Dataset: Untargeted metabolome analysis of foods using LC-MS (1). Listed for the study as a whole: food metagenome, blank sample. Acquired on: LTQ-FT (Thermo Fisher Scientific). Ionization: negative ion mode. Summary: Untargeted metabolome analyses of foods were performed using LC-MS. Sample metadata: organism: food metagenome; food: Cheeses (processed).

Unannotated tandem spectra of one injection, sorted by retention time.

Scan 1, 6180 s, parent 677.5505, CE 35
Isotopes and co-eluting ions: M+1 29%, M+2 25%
(421.456) 241, (487.532) 255, (536.385) 219, (541.389) 546, (554.869) 201, (599.653) 282
(609.482) 423, (613.197) 471, (614.892) 204, (615.818) 999, (619.717) 161, (631.523) 202
(632.737) 209, (633.642) 520, (641.283) 687, (649.881) 162, (659.283) 851, (659.986) 421

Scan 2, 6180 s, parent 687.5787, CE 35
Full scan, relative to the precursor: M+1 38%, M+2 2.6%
(281.259) 66, (641.719) 999, (669.468) 41

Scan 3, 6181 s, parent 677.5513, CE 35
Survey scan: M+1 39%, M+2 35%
(323.261) 59, (377.453) 73, (405.362) 108, (427.241) 67, (521.512) 93, (533.512) 74
(541.283) 154, (593.090) 113, (609.577) 193, (615.687) 331, (617.008) 89, (631.878) 148
(632.563) 150, (633.671) 132, (641.126) 233, (645.524) 101, (659.670) 999, (660.629) 62

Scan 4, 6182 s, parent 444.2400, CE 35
(142.923) 71, (189.155) 86, (247.119) 77, (316.259) 85, (337.153) 61, (353.819) 137
(375.158) 54, (383.331) 71, (387.425) 999, (388.399) 150, (389.378) 325, (407.306) 597
(408.761) 437, (409.486) 82, (410.331) 71, (425.264) 592, (426.234) 148, (426.923) 114

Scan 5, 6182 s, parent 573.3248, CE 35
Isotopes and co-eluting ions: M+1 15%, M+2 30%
(519.518) 999

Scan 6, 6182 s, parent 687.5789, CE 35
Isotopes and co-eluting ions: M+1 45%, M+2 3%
(641.681) 999, (651.219) 33, (669.216) 36

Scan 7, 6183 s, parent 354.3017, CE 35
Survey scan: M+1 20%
(115.950) 999, (310.350) 430, (335.416) 83, (336.309) 130

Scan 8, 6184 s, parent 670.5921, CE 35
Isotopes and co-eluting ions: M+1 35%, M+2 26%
(339.249) 35, (387.353) 59, (530.646) 36, (534.429) 35, (571.673) 31, (589.892) 30
(602.663) 36, (623.622) 999, (624.772) 261, (626.321) 54, (634.714) 47, (651.481) 92
(652.651) 51, (653.950) 69, (655.656) 63

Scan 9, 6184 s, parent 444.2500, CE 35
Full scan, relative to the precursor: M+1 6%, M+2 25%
(189.245) 71, (241.276) 142, (294.187) 110, (334.994) 71, (336.255) 75, (339.335) 86
(363.368) 145, (387.477) 999, (388.423) 283, (389.364) 283, (400.493) 155, (407.398) 572
(408.412) 258, (409.332) 396, (410.482) 94, (425.360) 519, (426.425) 111, (427.258) 113

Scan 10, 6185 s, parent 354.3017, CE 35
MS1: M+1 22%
(115.918) 999, (335.314) 60, (336.282) 124, (337.236) 49

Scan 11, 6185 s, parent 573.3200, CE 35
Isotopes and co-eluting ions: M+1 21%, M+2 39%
(519.531) 999

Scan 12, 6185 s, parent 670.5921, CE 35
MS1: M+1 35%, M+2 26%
(218.990) 81, (232.081) 83, (251.246) 99, (327.332) 87, (340.655) 84, (391.175) 85
(465.460) 115, (586.952) 127, (599.610) 174, (622.666) 131, (623.271) 84, (624.556) 522
(625.219) 316, (625.869) 288, (634.734) 235, (635.497) 300, (653.532) 999, (654.641) 112

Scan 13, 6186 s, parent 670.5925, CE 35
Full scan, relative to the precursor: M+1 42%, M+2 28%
(329.371) 58, (388.396) 68, (536.353) 54, (556.481) 57, (590.778) 180, (596.312) 55
(598.744) 46, (602.919) 75, (603.691) 47, (609.924) 55, (622.476) 56, (623.571) 999
(624.600) 187, (626.297) 57, (633.646) 46, (634.705) 54, (652.346) 53, (654.968) 100

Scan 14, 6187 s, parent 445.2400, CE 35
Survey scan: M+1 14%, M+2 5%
(199.255) 281, (243.164) 196, (297.104) 389, (327.335) 222, (353.322) 242, (355.439) 660
(380.997) 655, (384.397) 377, (387.429) 558, (388.479) 654, (389.471) 803, (400.705) 516
(407.967) 457, (409.399) 999, (410.377) 240, (411.750) 293, (426.771) 316, (427.431) 899

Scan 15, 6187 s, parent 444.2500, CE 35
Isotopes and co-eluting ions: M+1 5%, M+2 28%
(178.905) 61, (265.186) 62, (353.343) 77, (354.312) 175, (370.370) 50, (374.715) 107
(381.439) 152, (385.330) 222, (387.361) 999, (388.470) 254, (389.480) 119, (399.671) 58
(407.334) 284, (408.292) 78, (409.254) 784, (410.164) 48, (412.380) 45, (426.325) 136

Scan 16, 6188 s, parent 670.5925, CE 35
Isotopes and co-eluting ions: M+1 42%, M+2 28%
(339.410) 283, (351.044) 230, (389.456) 371, (405.261) 181, (407.450) 329, (415.481) 240
(523.436) 251, (525.454) 226, (603.508) 563, (611.555) 392, (624.301) 372, (625.141) 707
(625.902) 235, (627.408) 364, (634.753) 509, (635.614) 281, (653.368) 999, (654.769) 442

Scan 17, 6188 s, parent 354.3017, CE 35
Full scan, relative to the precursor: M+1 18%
(115.922) 999, (335.394) 81, (336.256) 140, (337.236) 70

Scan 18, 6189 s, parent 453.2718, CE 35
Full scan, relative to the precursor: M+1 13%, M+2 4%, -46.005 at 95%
(407.430) 999, (435.262) 32

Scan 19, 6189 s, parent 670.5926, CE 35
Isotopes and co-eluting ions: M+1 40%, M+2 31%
(339.422) 52, (388.651) 53, (396.360) 35, (473.918) 77, (523.605) 31, (526.619) 37
(538.478) 36, (591.393) 31, (602.410) 60, (621.771) 48, (623.591) 999, (624.557) 196
(627.841) 36, (634.390) 199, (651.828) 85, (652.934) 68, (653.760) 77

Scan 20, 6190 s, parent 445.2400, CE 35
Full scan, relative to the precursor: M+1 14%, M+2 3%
(166.857) 142, (273.199) 142, (331.010) 120, (336.372) 175, (337.316) 200, (339.216) 175
(353.434) 169, (354.176) 145, (371.313) 157, (381.057) 149, (388.402) 470, (401.295) 999
(407.215) 343, (408.374) 402, (409.424) 360, (410.429) 530, (426.105) 163, (427.144) 452

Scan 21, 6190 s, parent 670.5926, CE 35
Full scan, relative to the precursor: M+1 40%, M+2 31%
(418.356) 101, (429.653) 110, (465.884) 116, (525.848) 81, (555.345) 165, (557.236) 99
(577.338) 84, (581.087) 84, (599.496) 212, (603.706) 93, (611.473) 106, (624.285) 82
(625.200) 634, (625.886) 127, (626.940) 176, (634.973) 456, (635.644) 221, (653.281) 999

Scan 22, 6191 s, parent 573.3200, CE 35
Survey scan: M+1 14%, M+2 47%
(519.418) 999

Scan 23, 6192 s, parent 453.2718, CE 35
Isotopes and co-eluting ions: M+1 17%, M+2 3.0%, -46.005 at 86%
(407.347) 999, (435.207) 56

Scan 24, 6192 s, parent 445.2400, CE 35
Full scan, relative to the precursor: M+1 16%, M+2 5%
(179.020) 150, (183.237) 199, (201.154) 152, (269.210) 224, (328.935) 146, (331.178) 128
(345.319) 125, (354.297) 178, (381.028) 531, (388.409) 334, (390.798) 185, (401.390) 651
(405.330) 161, (407.329) 999, (408.471) 383, (410.478) 252, (426.448) 507, (427.344) 728

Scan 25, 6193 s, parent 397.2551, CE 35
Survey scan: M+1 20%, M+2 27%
(149.007) 43, (207.161) 41, (281.097) 67, (309.067) 61, (312.349) 111, (325.318) 999
(329.130) 120, (333.155) 47, (337.229) 113, (339.280) 351, (343.381) 710, (351.408) 320
(352.686) 145, (354.990) 66, (361.425) 66, (367.448) 156, (379.328) 891, (381.150) 50

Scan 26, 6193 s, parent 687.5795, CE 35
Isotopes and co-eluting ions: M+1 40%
(641.170) 36, (641.787) 999

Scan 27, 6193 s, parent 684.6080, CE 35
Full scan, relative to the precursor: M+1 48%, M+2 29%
(353.231) 60, (355.165) 57, (368.245) 124, (405.002) 82, (461.917) 34, (559.662) 101
(623.418) 44, (624.749) 56, (637.468) 999, (638.730) 257, (646.986) 32, (648.669) 126
(649.702) 43, (664.655) 63, (665.794) 55, (666.828) 213, (667.744) 248, (669.429) 307

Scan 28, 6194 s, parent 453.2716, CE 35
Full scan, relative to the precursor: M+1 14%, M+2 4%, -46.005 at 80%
(407.352) 999, (435.172) 40

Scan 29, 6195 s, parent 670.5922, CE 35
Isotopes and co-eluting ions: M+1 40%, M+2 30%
(311.326) 184, (341.135) 229, (374.167) 248, (391.366) 313, (406.459) 161, (421.271) 246
(441.313) 193, (593.382) 299, (612.300) 160, (618.472) 413, (625.359) 179, (626.142) 260
(627.865) 271, (636.108) 776, (636.928) 356, (654.173) 839, (655.254) 999, (657.982) 370

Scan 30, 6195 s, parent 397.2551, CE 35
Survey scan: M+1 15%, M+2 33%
(168.099) 57, (195.102) 65, (221.281) 74, (263.011) 82, (312.356) 63, (317.392) 42
(327.360) 57, (334.375) 57, (339.307) 388, (351.249) 588, (353.336) 288, (355.416) 74
(361.067) 252, (361.712) 43, (367.385) 94, (369.282) 109, (377.328) 86, (379.286) 999

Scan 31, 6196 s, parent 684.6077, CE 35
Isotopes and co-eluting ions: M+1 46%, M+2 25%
(357.407) 137, (431.286) 121, (481.719) 98, (498.519) 109, (512.287) 137, (538.188) 187
(554.370) 97, (592.907) 80, (612.131) 117, (616.268) 298, (622.097) 84, (637.850) 999
(638.698) 388, (640.512) 193, (648.561) 519, (666.025) 113, (666.717) 324, (667.779) 217

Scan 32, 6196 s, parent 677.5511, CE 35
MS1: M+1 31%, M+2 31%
(270.147) 203, (377.319) 184, (463.484) 200, (474.450) 175, (498.246) 221, (570.291) 367
(605.081) 312, (615.791) 564, (616.687) 331, (631.632) 351, (632.462) 387, (633.754) 342
(634.761) 305, (642.660) 195, (650.575) 290, (659.765) 999, (660.725) 819, (661.839) 236

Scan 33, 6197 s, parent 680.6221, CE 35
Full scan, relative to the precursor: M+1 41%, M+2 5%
(634.694) 999

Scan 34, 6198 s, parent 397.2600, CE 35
(215.102) 40, (235.242) 46, (264.993) 86, (297.261) 76, (305.335) 42, (311.220) 50
(312.357) 37, (323.280) 42, (325.365) 999, (327.206) 43, (331.219) 42, (339.194) 398
(343.346) 747, (352.378) 78, (353.275) 398, (361.443) 101, (369.229) 75, (379.276) 494

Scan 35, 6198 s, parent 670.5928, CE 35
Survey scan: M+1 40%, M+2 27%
(307.198) 194, (331.349) 116, (406.327) 97, (463.370) 113, (466.754) 156, (513.773) 112
(548.737) 239, (597.483) 148, (599.468) 179, (618.838) 104, (625.757) 203, (626.491) 135
(628.870) 233, (634.628) 320, (636.003) 155, (654.461) 999, (655.377) 268, (657.879) 106

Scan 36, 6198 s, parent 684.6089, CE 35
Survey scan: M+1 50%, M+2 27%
(405.418) 114, (406.764) 131, (411.784) 112, (447.475) 94, (464.419) 143, (495.586) 88
(584.509) 95, (600.655) 106, (621.677) 89, (622.577) 88, (637.606) 999, (638.628) 334
(648.799) 91, (657.006) 146, (665.507) 109, (666.544) 524, (668.208) 241, (669.851) 210

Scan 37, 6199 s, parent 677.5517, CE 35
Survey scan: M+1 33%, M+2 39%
(271.216) 224, (363.420) 415, (472.949) 291, (543.332) 379, (573.361) 289, (577.720) 212
(615.370) 340, (616.771) 543, (619.711) 238, (621.640) 625, (629.193) 265, (633.194) 236
(633.811) 294, (634.730) 221, (635.617) 430, (643.222) 682, (661.060) 358, (661.819) 999

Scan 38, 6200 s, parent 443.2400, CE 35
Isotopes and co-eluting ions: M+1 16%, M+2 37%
(199.150) 112, (283.140) 94, (293.272) 125, (301.232) 95, (353.313) 479, (355.249) 88
(357.069) 191, (383.312) 101, (387.438) 923, (389.350) 268, (396.373) 124, (398.372) 104
(399.445) 490, (407.325) 999, (409.389) 217, (411.442) 103, (424.473) 247, (425.491) 372

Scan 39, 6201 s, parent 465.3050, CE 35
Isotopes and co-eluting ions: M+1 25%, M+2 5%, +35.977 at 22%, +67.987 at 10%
(211.027) 37, (403.296) 34, (421.320) 101, (446.389) 165, (447.352) 999, (448.402) 496
(449.378) 489, (450.371) 159

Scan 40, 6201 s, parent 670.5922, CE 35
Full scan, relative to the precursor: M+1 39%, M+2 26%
(228.994) 488, (255.780) 553, (278.982) 300, (314.230) 320, (325.402) 275, (429.222) 270
(434.333) 454, (436.470) 317, (484.209) 286, (502.343) 352, (525.643) 347, (600.577) 409
(626.210) 573, (628.293) 999, (634.232) 448, (636.517) 590, (654.577) 254, (655.957) 547

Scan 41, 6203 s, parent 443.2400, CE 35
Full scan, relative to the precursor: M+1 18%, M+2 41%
(187.105) 77, (227.169) 58, (243.180) 73, (272.161) 64, (310.026) 61, (335.395) 288
(353.257) 209, (355.391) 145, (368.285) 75, (381.138) 91, (383.112) 210, (388.921) 107
(396.406) 80, (397.407) 137, (407.380) 999, (409.366) 317, (424.472) 317, (425.341) 315

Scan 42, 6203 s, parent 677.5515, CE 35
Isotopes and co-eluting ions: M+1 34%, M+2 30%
(448.542) 78, (535.578) 124, (591.777) 109, (602.689) 81, (609.221) 152, (613.122) 83
(615.845) 316, (617.354) 112, (619.679) 142, (625.442) 104, (631.241) 145, (632.962) 133
(633.605) 303, (634.495) 86, (641.301) 224, (642.035) 205, (659.534) 999, (660.277) 88

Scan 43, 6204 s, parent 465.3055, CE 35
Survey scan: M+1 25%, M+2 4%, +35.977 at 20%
(211.090) 32, (421.244) 96, (446.206) 142, (447.371) 999, (448.343) 363, (449.365) 318
(450.352) 52

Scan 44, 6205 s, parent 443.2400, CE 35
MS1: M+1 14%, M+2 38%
(150.997) 57, (305.226) 57, (353.326) 162, (355.259) 67, (363.403) 55, (369.212) 83
(383.261) 78, (385.274) 64, (387.298) 345, (388.437) 55, (389.162) 58, (390.021) 66
(398.675) 124, (405.318) 68, (407.395) 999, (424.391) 197, (425.368) 366, (440.099) 65

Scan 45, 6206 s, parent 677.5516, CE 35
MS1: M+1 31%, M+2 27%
(409.141) 83, (495.456) 126, (539.407) 97, (571.576) 85, (615.770) 340, (616.732) 238
(617.500) 138, (619.667) 100, (623.581) 362, (633.063) 206, (633.679) 126, (635.581) 84
(639.503) 119, (641.292) 467, (648.573) 107, (659.293) 394, (659.943) 999, (660.761) 88

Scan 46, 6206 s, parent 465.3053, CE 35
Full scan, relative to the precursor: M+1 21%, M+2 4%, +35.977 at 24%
(210.967) 52, (405.361) 53, (406.756) 37, (407.380) 43, (421.346) 117, (447.236) 999
(448.402) 376, (449.339) 322, (450.342) 64

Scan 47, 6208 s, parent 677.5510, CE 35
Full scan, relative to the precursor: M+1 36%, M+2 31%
(323.275) 254, (533.377) 197, (575.563) 121, (579.765) 108, (591.474) 140, (597.666) 322
(615.718) 413, (617.513) 191, (619.498) 191, (631.501) 405, (632.695) 183, (633.513) 307
(638.782) 195, (639.439) 157, (641.529) 426, (643.989) 106, (659.804) 999, (660.649) 124

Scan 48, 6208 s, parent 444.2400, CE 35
(261.131) 91, (353.395) 260, (365.382) 106, (368.427) 113, (371.220) 105, (383.452) 315
(387.433) 934, (388.460) 466, (389.414) 585, (390.431) 223, (397.277) 157, (399.441) 116
(400.383) 229, (407.302) 999, (408.441) 260, (425.256) 774, (426.467) 196, (427.257) 108

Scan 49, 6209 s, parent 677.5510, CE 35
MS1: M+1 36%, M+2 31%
(350.398) 221, (385.372) 247, (395.209) 159, (550.330) 245, (594.032) 169, (610.367) 504
(614.125) 264, (615.789) 808, (617.100) 707, (620.314) 313, (632.361) 508, (633.413) 560
(634.799) 235, (635.486) 177, (636.382) 216, (640.480) 213, (659.963) 999, (660.788) 972

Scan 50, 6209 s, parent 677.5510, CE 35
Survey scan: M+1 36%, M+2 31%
(352.947) 132, (579.820) 144, (589.644) 97, (601.460) 133, (616.795) 517, (617.544) 235
(619.040) 150, (621.559) 127, (623.260) 121, (625.165) 223, (632.958) 272, (634.660) 194
(635.667) 500, (641.202) 191, (643.042) 599, (649.733) 140, (660.555) 335, (661.604) 999

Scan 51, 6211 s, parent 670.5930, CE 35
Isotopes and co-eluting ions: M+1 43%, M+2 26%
(341.362) 46, (429.414) 35, (581.549) 35, (602.590) 40, (610.894) 103, (611.793) 37
(615.887) 57, (622.793) 136, (623.635) 999, (624.597) 245, (627.986) 42, (632.484) 32
(633.636) 125, (634.518) 94, (651.786) 74, (652.681) 92, (653.537) 80, (654.639) 32

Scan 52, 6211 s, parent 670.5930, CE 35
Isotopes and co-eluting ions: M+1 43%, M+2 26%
(291.051) 211, (327.397) 250, (387.336) 170, (421.324) 337, (425.704) 297, (431.404) 180
(471.574) 327, (535.436) 202, (596.416) 184, (597.657) 175, (603.430) 240, (608.623) 183
(624.714) 999, (625.545) 291, (626.294) 320, (634.642) 431, (636.808) 238, (653.629) 983

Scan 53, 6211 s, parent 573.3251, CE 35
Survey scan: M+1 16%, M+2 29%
(519.495) 999

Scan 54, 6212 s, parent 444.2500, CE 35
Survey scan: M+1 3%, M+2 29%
(296.370) 80, (314.749) 111, (354.031) 102, (363.416) 142, (387.479) 999, (388.391) 223
(389.386) 179, (390.363) 179, (397.317) 74, (399.273) 175, (400.180) 61, (407.463) 602
(408.494) 206, (409.762) 74, (425.339) 109, (426.492) 187, (427.293) 79, (429.525) 54

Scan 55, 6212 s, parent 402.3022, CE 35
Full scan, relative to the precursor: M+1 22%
(147.041) 257, (164.102) 999, (254.309) 152

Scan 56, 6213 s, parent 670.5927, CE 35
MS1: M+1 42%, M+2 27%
(329.374) 73, (387.299) 32, (424.341) 101, (457.314) 36, (474.339) 33, (550.546) 47
(583.248) 64, (598.466) 49, (610.579) 32, (612.437) 61, (623.574) 999, (624.432) 112
(626.699) 45, (634.614) 174, (651.718) 45, (652.472) 91, (654.631) 31

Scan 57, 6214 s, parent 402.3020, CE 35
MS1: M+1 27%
(147.009) 290, (164.007) 999, (254.292) 176

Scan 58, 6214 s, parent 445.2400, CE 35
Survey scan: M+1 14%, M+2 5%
(286.173) 200, (339.123) 347, (353.377) 285, (354.383) 252, (355.333) 291, (365.176) 250
(380.911) 352, (387.323) 245, (388.381) 290, (390.826) 249, (399.190) 340, (400.764) 304
(401.466) 840, (407.305) 999, (408.372) 500, (409.477) 222, (426.289) 266, (427.380) 895

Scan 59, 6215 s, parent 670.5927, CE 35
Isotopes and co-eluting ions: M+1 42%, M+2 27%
(281.144) 139, (305.014) 139, (393.340) 135, (395.036) 180, (397.377) 214, (477.299) 131
(487.573) 117, (501.039) 294, (547.800) 104, (575.827) 130, (595.354) 107, (611.806) 307
(617.225) 183, (624.810) 999, (632.795) 113, (635.253) 422, (635.881) 112, (653.632) 943

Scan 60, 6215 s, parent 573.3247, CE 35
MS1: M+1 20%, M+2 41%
(519.448) 999, (555.564) 32

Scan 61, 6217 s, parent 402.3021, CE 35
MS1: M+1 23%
(146.927) 212, (164.006) 999, (254.291) 194

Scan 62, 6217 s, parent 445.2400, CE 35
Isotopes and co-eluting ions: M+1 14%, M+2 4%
(143.019) 208, (271.061) 225, (277.264) 192, (336.697) 405, (354.363) 249, (357.355) 193
(371.234) 211, (373.379) 334, (381.005) 225, (388.325) 798, (401.390) 954, (403.494) 240
(407.443) 318, (408.416) 339, (409.244) 373, (415.348) 217, (417.384) 319, (427.499) 999

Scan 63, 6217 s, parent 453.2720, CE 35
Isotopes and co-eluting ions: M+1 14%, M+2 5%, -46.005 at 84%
(407.328) 999

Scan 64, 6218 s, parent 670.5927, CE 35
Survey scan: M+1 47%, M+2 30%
(255.026) 92, (269.044) 102, (388.282) 90, (414.969) 90, (472.338) 107, (539.583) 113
(541.353) 118, (580.982) 122, (591.916) 89, (595.631) 90, (604.016) 190, (615.282) 140
(625.042) 169, (625.802) 138, (627.581) 367, (633.028) 144, (635.393) 999, (653.636) 719

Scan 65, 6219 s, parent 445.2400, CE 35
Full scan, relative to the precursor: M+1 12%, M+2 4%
(259.209) 286, (261.207) 384, (292.178) 381, (317.173) 271, (335.331) 281, (357.360) 429
(361.191) 307, (381.161) 626, (383.712) 440, (390.411) 420, (391.295) 376, (400.382) 435
(402.432) 421, (407.394) 506, (408.346) 448, (409.335) 738, (426.383) 999, (427.337) 721

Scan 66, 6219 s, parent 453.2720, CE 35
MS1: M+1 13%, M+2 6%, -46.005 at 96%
(407.328) 999, (435.125) 69

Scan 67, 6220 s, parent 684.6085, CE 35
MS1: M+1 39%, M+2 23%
(204.064) 98, (277.306) 182, (430.726) 355, (501.813) 179, (565.703) 110, (610.605) 174
(621.315) 111, (629.377) 138, (637.807) 999, (638.696) 351, (641.278) 646, (648.023) 167
(648.661) 126, (649.730) 195, (666.093) 380, (667.160) 554, (667.844) 105, (668.782) 112

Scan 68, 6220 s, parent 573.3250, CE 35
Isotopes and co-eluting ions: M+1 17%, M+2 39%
(519.528) 999

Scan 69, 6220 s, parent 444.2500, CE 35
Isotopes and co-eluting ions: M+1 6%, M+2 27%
(185.120) 104, (337.696) 115, (353.414) 206, (356.078) 135, (363.391) 350, (364.291) 116
(382.447) 101, (383.407) 159, (385.178) 162, (387.360) 945, (388.801) 239, (390.419) 191
(399.692) 120, (407.402) 494, (408.332) 376, (417.363) 113, (425.411) 999, (426.689) 110

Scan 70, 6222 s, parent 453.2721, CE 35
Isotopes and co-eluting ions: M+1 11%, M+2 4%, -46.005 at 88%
(407.396) 999, (435.080) 70

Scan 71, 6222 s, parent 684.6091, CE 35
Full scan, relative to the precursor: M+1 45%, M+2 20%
(255.296) 225, (271.234) 133, (429.402) 125, (483.833) 158, (484.868) 149, (530.408) 148
(536.744) 126, (539.645) 108, (616.211) 263, (625.271) 272, (630.206) 145, (637.830) 999
(638.797) 127, (640.780) 130, (648.920) 238, (656.963) 274, (666.485) 125, (668.816) 183

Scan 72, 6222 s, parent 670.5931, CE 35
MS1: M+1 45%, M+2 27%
(266.968) 552, (309.303) 129, (344.181) 125, (391.358) 120, (420.267) 527, (502.358) 231
(504.480) 268, (555.599) 192, (590.791) 372, (603.600) 138, (611.853) 240, (626.074) 999
(628.499) 135, (633.591) 189, (634.932) 140, (636.538) 932, (653.966) 367, (655.688) 558

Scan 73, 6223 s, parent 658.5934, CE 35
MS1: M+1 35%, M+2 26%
(278.065) 78, (282.279) 81, (380.211) 53, (403.989) 208, (524.726) 97, (543.226) 83
(563.803) 74, (570.689) 63, (590.321) 104, (604.515) 157, (613.878) 51, (615.362) 82
(616.579) 59, (622.462) 136, (640.497) 999, (641.487) 568, (642.615) 340, (643.597) 59

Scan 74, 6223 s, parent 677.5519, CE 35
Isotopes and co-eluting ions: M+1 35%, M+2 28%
(379.335) 194, (523.446) 310, (551.401) 243, (598.534) 201, (600.823) 440, (603.497) 264
(605.701) 254, (615.842) 430, (617.788) 577, (619.691) 287, (623.489) 356, (633.266) 539
(635.803) 505, (643.233) 910, (644.073) 306, (649.411) 332, (661.050) 461, (661.924) 999
